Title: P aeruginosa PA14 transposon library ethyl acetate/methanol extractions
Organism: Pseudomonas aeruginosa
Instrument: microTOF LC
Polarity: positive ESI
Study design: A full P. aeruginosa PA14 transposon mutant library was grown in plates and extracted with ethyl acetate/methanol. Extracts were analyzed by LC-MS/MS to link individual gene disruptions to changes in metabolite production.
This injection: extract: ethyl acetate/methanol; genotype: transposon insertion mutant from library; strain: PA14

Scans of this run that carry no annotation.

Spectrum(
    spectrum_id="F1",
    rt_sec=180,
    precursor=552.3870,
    peak_mz=np.array([70.069, 183.149, 211.145, 212.154, 229.157, 230.159, 306.236, 324.227, 326.229, 342.242]),
    int=np.array([9, 36, 30, 10, 100, 16, 9, 14, 9, 16])
)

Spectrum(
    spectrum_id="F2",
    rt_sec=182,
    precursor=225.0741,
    peak_mz=np.array([129.042, 135.033, 152.052, 170.065, 179.063, 180.068, 181.072, 197.067, 207.057, 208.062]),
    int=np.array([5, 4, 9, 5, 100, 28, 6, 9, 30, 6])
)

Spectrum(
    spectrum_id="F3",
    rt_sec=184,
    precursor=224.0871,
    peak_mz=np.array([84.961, 152.052, 153.047, 170.061, 171.058, 179.062, 180.064, 181.076, 207.056, 224.085]),
    int=np.array([4, 9, 4, 8, 9, 100, 23, 6, 33, 6])
)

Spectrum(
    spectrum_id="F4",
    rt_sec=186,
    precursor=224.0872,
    peak_mz=np.array([152.050, 153.045, 170.064, 171.055, 179.062, 180.065, 196.082, 197.070, 207.058, 208.058]),
    int=np.array([14, 11, 5, 8, 100, 22, 4, 5, 34, 5])
)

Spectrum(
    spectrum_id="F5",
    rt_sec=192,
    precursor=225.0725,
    peak_mz=np.array([152.053, 153.049, 170.064, 171.060, 172.087, 179.061, 180.066, 181.076, 197.072, 207.055]),
    int=np.array([5, 8, 5, 5, 4, 100, 14, 6, 6, 37])
)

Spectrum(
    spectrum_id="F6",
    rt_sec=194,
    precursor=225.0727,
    peak_mz=np.array([152.051, 170.059, 171.060, 178.945, 179.061, 180.068, 181.067, 184.055, 197.075, 207.053]),
    int=np.array([5, 9, 4, 2, 100, 15, 4, 3, 5, 18])
)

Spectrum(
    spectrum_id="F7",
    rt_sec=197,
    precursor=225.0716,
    peak_mz=np.array([128.049, 152.046, 153.046, 179.061, 180.066, 181.070, 197.070, 207.057, 208.061, 225.068]),
    int=np.array([3, 9, 9, 100, 26, 3, 11, 37, 4, 12])
)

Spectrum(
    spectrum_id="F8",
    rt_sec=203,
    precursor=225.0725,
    peak_mz=np.array([152.050, 153.048, 170.062, 171.057, 179.061, 180.065, 197.070, 207.056, 208.057]),
    int=np.array([10, 7, 5, 3, 100, 25, 5, 39, 5])
)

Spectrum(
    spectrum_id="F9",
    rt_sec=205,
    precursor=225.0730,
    peak_mz=np.array([152.051, 153.048, 170.059, 171.056, 179.061, 180.065, 181.068, 197.072, 207.058, 208.061]),
    int=np.array([9, 5, 2, 3, 100, 15, 2, 8, 25, 4])
)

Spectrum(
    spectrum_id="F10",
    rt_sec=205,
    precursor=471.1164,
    peak_mz=np.array([125.069, 146.062, 207.057, 208.067, 237.035, 247.045, 248.052, 253.047, 265.065, 318.076]),
    int=np.array([10, 10, 19, 9, 9, 100, 25, 9, 14, 11])
)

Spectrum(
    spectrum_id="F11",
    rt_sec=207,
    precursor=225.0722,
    peak_mz=np.array([152.052, 163.111, 170.061, 171.060, 179.062, 180.067, 197.069, 207.057, 208.060, 212.061]),
    int=np.array([10, 4, 5, 8, 100, 39, 12, 25, 6, 4])
)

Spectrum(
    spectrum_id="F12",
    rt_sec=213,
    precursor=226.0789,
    peak_mz=np.array([152.049, 153.053, 171.059, 179.061, 180.069, 181.071, 207.054, 208.068, 212.057, 213.055]),
    int=np.array([4, 6, 7, 100, 63, 11, 27, 4, 11, 6])
)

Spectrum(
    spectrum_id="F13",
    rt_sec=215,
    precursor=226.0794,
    peak_mz=np.array([152.054, 153.051, 179.062, 180.069, 181.071, 184.066, 197.069, 207.053, 209.062, 212.057]),
    int=np.array([8, 6, 81, 100, 19, 10, 6, 23, 5, 12])
)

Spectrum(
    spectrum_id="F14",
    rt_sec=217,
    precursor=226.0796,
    peak_mz=np.array([152.051, 154.064, 179.062, 180.069, 181.074, 184.062, 207.058, 208.063, 212.058, 213.062]),
    int=np.array([4, 4, 45, 100, 14, 6, 10, 5, 16, 4])
)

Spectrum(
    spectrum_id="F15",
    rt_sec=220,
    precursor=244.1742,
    peak_mz=np.array([146.061, 147.071, 159.068, 168.089, 172.077, 173.082, 175.063, 184.081, 185.083, 186.094]),
    int=np.array([21, 19, 100, 15, 25, 22, 20, 21, 20, 21])
)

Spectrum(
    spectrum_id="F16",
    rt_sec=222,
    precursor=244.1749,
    peak_mz=np.array([120.049, 130.062, 158.059, 159.070, 172.074, 184.076, 185.085, 212.012, 242.159, 244.173]),
    int=np.array([7, 8, 9, 41, 16, 11, 17, 6, 6, 100])
)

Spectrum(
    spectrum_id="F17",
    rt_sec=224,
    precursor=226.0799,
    peak_mz=np.array([153.056, 156.073, 179.060, 180.068, 181.074, 184.063, 207.060, 208.063, 212.057, 213.065]),
    int=np.array([5, 3, 51, 100, 26, 5, 4, 3, 25, 3])
)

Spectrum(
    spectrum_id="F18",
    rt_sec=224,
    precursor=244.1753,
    peak_mz=np.array([130.068, 159.068, 168.080, 172.074, 173.091, 175.066, 184.079, 186.090, 235.810, 242.157]),
    int=np.array([10, 100, 19, 25, 21, 21, 34, 19, 10, 24])
)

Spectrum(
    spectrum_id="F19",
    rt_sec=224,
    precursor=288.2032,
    peak_mz=np.array([159.068, 160.072, 172.078, 184.072, 185.080, 186.064, 198.086, 270.188, 271.184, 286.184]),
    int=np.array([23, 9, 13, 11, 9, 9, 10, 100, 15, 20])
)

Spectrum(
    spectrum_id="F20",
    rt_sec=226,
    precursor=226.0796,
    peak_mz=np.array([152.049, 153.056, 179.061, 180.067, 181.074, 207.059, 208.061, 212.062, 213.065, 226.076]),
    int=np.array([6, 8, 68, 100, 43, 14, 10, 21, 9, 6])
)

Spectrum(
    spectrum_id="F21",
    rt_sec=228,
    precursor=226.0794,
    peak_mz=np.array([151.128, 153.049, 165.119, 179.060, 180.068, 181.077, 182.070, 185.063, 208.061, 212.056]),
    int=np.array([9, 9, 16, 83, 100, 27, 9, 12, 21, 40])
)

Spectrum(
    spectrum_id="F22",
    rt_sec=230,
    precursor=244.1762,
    peak_mz=np.array([158.062, 159.069, 160.074, 172.075, 173.080, 175.061, 184.074, 185.086, 186.085, 242.154]),
    int=np.array([9, 100, 22, 34, 13, 9, 23, 6, 13, 46])
)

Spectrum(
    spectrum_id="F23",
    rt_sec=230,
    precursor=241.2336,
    peak_mz=np.array([130.072, 144.051, 158.069, 159.070, 172.077, 173.083, 184.076, 185.081, 186.094, 198.095]),
    int=np.array([11, 6, 13, 96, 25, 7, 100, 38, 14, 12])
)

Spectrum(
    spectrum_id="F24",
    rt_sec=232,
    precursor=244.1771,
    peak_mz=np.array([130.066, 146.060, 158.060, 159.069, 160.073, 161.074, 172.078, 173.082, 184.076, 242.157]),
    int=np.array([4, 2, 4, 100, 12, 2, 49, 9, 5, 5])
)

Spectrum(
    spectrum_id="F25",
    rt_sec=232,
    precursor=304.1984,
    peak_mz=np.array([146.055, 159.070, 160.073, 171.077, 176.069, 182.112, 188.069, 202.088, 286.182, 287.185]),
    int=np.array([6, 23, 7, 6, 10, 6, 8, 10, 100, 18])
)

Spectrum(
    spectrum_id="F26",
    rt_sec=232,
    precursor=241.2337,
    peak_mz=np.array([84.082, 146.062, 158.062, 159.068, 168.084, 172.076, 173.076, 184.080, 185.079, 186.061]),
    int=np.array([5, 7, 6, 100, 5, 24, 9, 27, 5, 6])
)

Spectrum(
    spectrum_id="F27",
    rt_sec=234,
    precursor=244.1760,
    peak_mz=np.array([130.064, 147.066, 159.070, 160.072, 172.078, 175.058, 184.081, 185.086, 186.063, 242.156]),
    int=np.array([15, 9, 100, 10, 57, 20, 19, 10, 10, 12])
)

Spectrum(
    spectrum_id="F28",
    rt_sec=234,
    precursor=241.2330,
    peak_mz=np.array([84.961, 120.045, 126.047, 159.069, 172.075, 184.076, 185.079, 186.091, 202.089, 212.030]),
    int=np.array([27, 24, 30, 100, 47, 49, 29, 19, 17, 26])
)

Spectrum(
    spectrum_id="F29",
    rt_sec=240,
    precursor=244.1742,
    peak_mz=np.array([131.069, 153.054, 156.089, 159.070, 161.049, 172.076, 186.052, 201.075, 215.095, 242.164]),
    int=np.array([13, 12, 13, 100, 18, 61, 12, 16, 13, 20])
)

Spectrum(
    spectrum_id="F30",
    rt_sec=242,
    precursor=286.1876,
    peak_mz=np.array([158.061, 159.070, 172.072, 175.060, 184.077, 185.078, 186.059, 188.073, 198.092, 199.097]),
    int=np.array([19, 37, 33, 18, 48, 22, 40, 25, 100, 32])
)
